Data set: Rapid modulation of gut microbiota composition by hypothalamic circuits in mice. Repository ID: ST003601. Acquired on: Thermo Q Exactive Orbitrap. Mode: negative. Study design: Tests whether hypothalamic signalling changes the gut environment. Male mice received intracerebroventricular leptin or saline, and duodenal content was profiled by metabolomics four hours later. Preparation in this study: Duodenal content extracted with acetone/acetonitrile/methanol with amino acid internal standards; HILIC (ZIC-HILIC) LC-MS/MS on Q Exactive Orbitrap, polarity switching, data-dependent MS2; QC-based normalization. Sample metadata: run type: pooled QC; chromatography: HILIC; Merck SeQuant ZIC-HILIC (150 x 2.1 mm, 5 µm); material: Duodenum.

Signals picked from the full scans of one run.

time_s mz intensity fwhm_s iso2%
1734 193.8549 1.0e5 103 -
1734 125.8742 7.4e4 103 -
1734 249.9218 6.3e4 96 -
1734 136.8957 4.8e4 134 -
1734 168.8762 3.5e4 35 -
1734 158.0832 3.0e4 29 -
1737 91.0100 1.1e5 26 -
1737 128.8794 8.8e4 109 -
1740 110.0261 2.8e4 13 -
1743 121.9454 8.9e5 176 -
1743 182.9818 3.9e5 122 -
1743 253.8267 9.7e4 131 -
1743 162.8346 6.1e4 22 -
1743 181.0377 5.0e4 109 -
1743 181.9007 4.7e4 128 -
1743 188.9502 4.2e4 67 -
1743 134.0373 3.5e4 74 -
1743 160.9633 2.6e4 45 -
1747 91.0289 4.2e4 19 -
1750 174.0029 2.8e4 32 -
1753 253.8345 3.3e4 132 -
1753 222.9029 2.9e4 26 -
1756 146.9729 6.6e4 115 -
1756 136.8954 4.1e4 13 -
1756 115.0413 3.9e4 58 -
1756 209.9199 3.5e4 19 -
1756 138.9081 3.4e4 54 -
1756 173.0472 2.5e4 38 -
1756 128.8828 2.3e4 54 -
1759 90.9811 2.1e5 32 -
1759 780.1558 3.3e4 26 -
1759 194.9064 2.9e4 38 -
1763 87.9732 2.7e4 22 -
1763 143.0361 2.5e4 32 -
1766 182.9235 5.4e4 29 -
1766 246.9271 3.1e4 26 -
1766 155.0110 3.0e4 26 -
1766 62.9925 2.3e4 93 -
1766 195.9058 2.1e4 22 -
1769 63.9925 1.3e5 142 -
1769 138.0320 9.2e4 38 -
1769 187.8530 6.1e4 26 -
1769 222.8302 4.7e4 125 -
1769 100.0048 3.2e4 29 -
1769 120.9025 2.8e4 38 -
1772 71.0139 2.6e5 183 -
1772 119.9499 4.6e4 32 -
1772 99.0095 2.8e4 29 -
1772 339.9276 2.7e4 42 -
1772 183.0106 2.7e4 119 -
1775 91.0281 1.7e5 29 -
1775 168.8332 4.0e4 216 -
1775 143.8692 3.1e4 45 -
1775 222.8963 3.0e4 35 -
1779 183.0574 5.5e4 74 -
1779 136.8958 3.3e4 32 -
1779 119.0264 3.0e4 51 -
1782 70.9462 7.7e4 61 -
1782 146.9732 5.3e4 32 -
1782 174.0419 3.4e4 209 -
1782 80.9765 2.4e4 13 -
1782 157.0518 2.2e4 19 -
1785 91.0156 8.7e4 22 -
1785 183.0165 3.1e4 65 -
1788 84.0096 8.8e4 58 -
1788 147.9714 2.3e4 39 -
1795 124.9853 4.2e5 119 -
1795 182.9827 4.1e5 38 -
1798 135.9221 4.4e5 125 -
1798 181.9006 3.5e4 155 -
1798 166.0267 3.4e4 38 -
1798 113.0258 2.1e4 29 -
1801 132.9931 7.9e5 186 -
1801 66.0097 3.6e5 144 -
1801 137.0004 5.6e4 112 -
1801 219.0149 3.2e4 51 -
1801 122.9771 2.2e4 19 -
1801 144.9787 2.1e4 45 -
1804 138.0321 1.0e5 29 -
1804 82.0302 2.4e4 39 -
1807 121.9454 9.0e5 61 -
1807 140.0114 6.3e4 154 -
1807 241.9736 2.4e4 32 -
1807 179.9816 2.4e4 29 -
1811 208.9741 3.4e4 39 -
1814 92.0107 4.4e4 35 -
1814 228.9000 3.6e4 87 -
1814 263.9548 3.2e4 45 -
1814 128.9301 2.8e4 16 -
1814 331.9188 2.2e4 16 -
1814 74.9403 2.0e4 45 -
1817 132.9931 7.6e5 19 -
1817 92.9287 7.5e5 270 -
1817 82.9724 4.9e5 61 -
1817 66.0097 3.7e5 26 -
1817 90.9812 1.7e5 77 -
1817 182.9220 7.2e4 68 -
1817 166.8375 5.0e4 158 -
1817 134.9771 4.0e4 96 -
1817 195.0519 3.6e4 87 -
1817 84.0288 3.2e4 26 -
1817 171.9482 3.2e4 109 -
1817 226.9792 3.2e4 42 -
1817 145.0631 3.1e4 42 -
1817 229.9375 2.8e4 42 -
1817 113.0191 2.5e4 26 -
1817 180.8413 2.1e4 42 -
1820 91.0286 1.1e5 13 -
1820 112.9910 8.5e4 190 -
1820 137.0003 6.2e4 36 -
1820 100.0048 3.0e4 16 -
1820 146.9479 2.8e4 16 -
1820 164.0727 2.6e4 26 -
1823 154.9198 2.6e4 26 -
1823 144.0314 2.6e4 23 -
1827 112.9828 7.9e4 138 -
1827 247.9887 2.6e4 65 -
1827 112.9562 2.4e4 36 -
1827 260.8154 2.4e4 49 -
1827 154.9999 2.0e4 23 -
1830 191.0202 3.7e4 125 -
1830 145.0166 2.4e4 65 -
1830 282.9406 2.1e4 36 -
1833 125.0005 5.6e4 158 -
1833 168.9904 3.0e4 32 -
1833 280.8537 2.7e4 26 -
1833 186.9192 2.6e4 39 -
1833 452.3011 2.1e4 32 -
1837 135.9221 4.6e5 42 -
1837 72.9433 1.1e5 77 -
1837 142.9741 4.3e4 81 -
1837 453.2855 3.3e4 52 -
1837 166.0268 3.2e4 84 -
1837 197.0231 2.7e4 61 -
1837 167.0472 2.7e4 58 -
1840 222.8301 2.9e4 23 -
1840 112.8973 2.4e4 49 -
1840 166.0553 1.9e4 20 -
1843 91.0017 6.1e5 49 -
1843 91.0273 1.7e5 26 -
1843 112.9913 8.8e4 26 -
1843 213.9116 3.9e4 55 -
1843 90.0284 3.2e4 32 -
1843 86.9973 2.2e4 58 -
1846 353.2005 3.5e4 139 -
1846 120.0215 3.5e4 68 -
1849 132.9931 7.5e5 74 -
1849 61.9899 5.3e4 26 -
1849 144.9040 3.4e4 68 -
1849 253.8347 2.9e4 58 -
1853 125.9301 3.6e5 100 -
1853 140.9771 3.6e4 103 -
1853 186.0426 2.8e4 42 -
1853 208.9742 2.7e4 29 -
1856 137.0369 9.6e4 148 -
1856 329.1527 5.4e4 139 -
1856 173.0829 2.9e4 123 -
1856 209.0672 2.3e4 68 -
1856 146.9478 1.9e4 19 -
1856 119.0264 1.8e4 42 -
1859 90.9812 1.5e5 55 -
1859 199.8875 3.6e4 58 -
1859 124.0086 3.1e4 77 -
1859 203.0359 2.2e4 51 -
1859 195.9771 2.2e4 19 -
1862 222.8962 3.4e4 123 -
1862 90.9858 3.0e4 113 -
1862 174.8401 2.1e4 45 -
1862 156.0321 1.7e4 29 -
1866 91.0015 6.2e5 26 -
1866 92.0105 4.1e4 19 -
1866 160.8363 3.6e4 16 -
1866 120.9292 2.7e4 19 -
1866 81.9786 2.4e4 55 -
1869 98.9076 3.1e4 90 -
1872 137.0004 5.2e4 29 -
1872 119.9500 4.4e4 32 -
1872 194.9248 3.3e4 19 -
1872 142.9250 3.0e4 58 -
1872 183.0108 2.7e4 55 -
1872 84.0288 2.3e4 32 -
1872 114.9353 2.2e4 32 -
1872 62.9925 2.2e4 32 -
1872 146.9841 2.1e4 22 -
1875 183.0554 7.5e4 174 -
1875 453.2853 3.4e4 68 -
1875 159.9731 2.7e4 51 -
1878 121.9454 8.6e5 48 -
1878 91.0271 1.5e5 19 -
1878 146.9722 5.1e4 39 -
1878 166.0552 2.9e4 22 -
1878 204.9739 2.7e4 58 -
1878 155.8752 2.6e4 26 -
1878 424.1771 2.5e4 39 -
1878 135.8959 2.3e4 29 -
1878 316.9097 2.1e4 35 -
1882 66.0097 4.4e5 29 -
1882 174.8660 2.5e4 42 -
1882 123.9357 2.4e4 90 -
1882 177.0425 2.3e4 35 -
